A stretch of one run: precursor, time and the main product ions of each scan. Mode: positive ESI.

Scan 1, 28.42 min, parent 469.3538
299.2587; 999
300.2608; 110
98.9804; 82
467.4438; 81
435.2488; 53
130.1595; 52
379.2173; 50
467.3027; 46
283.1655; 33

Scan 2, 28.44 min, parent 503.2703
290.1165; 999
503.2693; 680
330.1479; 586
291.1203; 206
488.2423; 187
331.1513; 127
501.2528; 124
487.2354; 123
316.1318; 101
473.2172; 80
300.1047; 40
489.2544; 40
314.1179; 31
292.1260; 31

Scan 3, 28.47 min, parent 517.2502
517.2504; 999
461.1871; 303
330.1476; 231
290.1183; 177
446.1662; 145
314.1195; 98
445.1546; 90
515.2477; 77
288.0884; 69
503.2426; 66
331.1537; 60
487.2093; 58
431.1555; 55
472.1652; 50
447.1656; 46
270.0708; 44
315.1180; 42
502.2360; 41
385.2273; 36
462.1988; 35
428.1588; 34
488.1928; 33

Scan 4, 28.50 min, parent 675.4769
503.2685; 999
330.1519; 652
290.1199; 531
504.2693; 433
659.4792; 236
291.1170; 127
505.2708; 119
525.3788; 117
666.9622; 115
399.2454; 107
291.2231; 104
537.4857; 98
660.3564; 96
309.1931; 84
331.1507; 81
285.2847; 75
473.2152; 72
488.2357; 72
303.1848; 66
673.5431; 64
317.6988; 63
673.3605; 62

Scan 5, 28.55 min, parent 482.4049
283.1778; 999
480.4477; 177
133.0846; 89
284.1785; 72
291.2277; 36
465.3719; 36

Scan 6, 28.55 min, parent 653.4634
355.2609; 999
515.2242; 583
329.3043; 462
356.2710; 462
285.2787; 436
651.5050; 433
423.1819; 390
105.0607; 368
309.2178; 356
277.1917; 330
645.4539; 281
311.1854; 279
397.2467; 276
434.1747; 267
307.2178; 244
638.4645; 238
459.2880; 230
650.4285; 230
387.2868; 221
447.3241; 221
303.1735; 215
357.2601; 212

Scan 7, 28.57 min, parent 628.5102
611.4738; 999
273.2495; 929
419.3292; 564
330.1508; 445
625.3966; 377
615.4536; 375
355.2013; 370
413.3767; 297
387.2900; 284
278.1964; 274
612.4680; 262
626.4698; 247
335.2586; 244
459.2962; 239
383.2196; 237
515.2518; 226
371.2419; 224
446.2201; 216
544.2529; 199
331.2096; 179
423.1880; 176
557.3848; 171

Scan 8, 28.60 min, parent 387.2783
387.2807; 999
357.2315; 169
371.2491; 123
342.2080; 88
355.2174; 80
341.2031; 69
356.2253; 62
372.2502; 52
358.2335; 39
385.2635; 31
315.1839; 30
343.2133; 26
329.1995; 24
340.1958; 17
327.1829; 17
314.1811; 16
369.2344; 16
373.2561; 13
339.1796; 12
313.1721; 12
316.1889; 10
199.1383; 9

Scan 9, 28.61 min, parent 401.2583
371.2140; 999
401.2591; 603
355.1918; 367
356.1910; 366
372.2164; 260
387.2411; 201
386.2375; 79
357.1932; 72
385.2438; 63
340.1915; 56
388.2469; 52
339.1883; 51
373.2247; 45
370.2095; 34
399.3061; 32

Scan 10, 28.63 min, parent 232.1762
117.0552; 999
144.0820; 618
118.0624; 529
132.0806; 519
130.0700; 387
141.0728; 301
174.1209; 290
115.0640; 276
106.0687; 272
91.0483; 247
119.0658; 208
142.0762; 161
143.0731; 148
116.0800; 126
105.0475; 111
158.1239; 101
155.1079; 95
159.1248; 93
202.1184; 87
120.1091; 80
145.0777; 76
176.1051; 74

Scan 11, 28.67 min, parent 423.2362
408.2185; 999
409.2208; 390
393.1973; 274
403.2749; 258
394.1984; 133
291.2327; 107
404.2795; 74
410.2335; 68
105.0682; 64
255.2325; 60
421.2392; 37
345.2379; 36
370.3017; 33
388.2529; 33
316.0987; 30
391.3423; 30

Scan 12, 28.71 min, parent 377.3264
251.0446; 999
361.2723; 890
359.2022; 781
375.2636; 562
353.1517; 547
277.1618; 459
330.1492; 430
375.7433; 401
96.0875; 387
321.1841; 372
262.0707; 335
342.2078; 335
256.0868; 328
299.2019; 328
100.1097; 321
273.1817; 306
343.2546; 306
338.1649; 292
262.1384; 284
133.0821; 270
143.0705; 270
359.9503; 270

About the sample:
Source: Bacteria (unidentified marine isolate)
MS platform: micrOTOF-Q II
Preparation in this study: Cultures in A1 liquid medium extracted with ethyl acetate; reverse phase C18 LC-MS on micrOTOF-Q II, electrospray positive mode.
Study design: Marine bacteria isolates were grown in A1 liquid medium and extracted with ethyl acetate for molecular networking. Isolates are annotated with insecticidal and cytotoxic activity and origin.
Sample: material: bacterial culture extract; extract: ethyl acetate; setting: cnidarian-associated; method: C18 reverse phase, ESI positive, micrOTOF-Q II; insecticidal activity class: C; medium: A1 liquid medium
Study: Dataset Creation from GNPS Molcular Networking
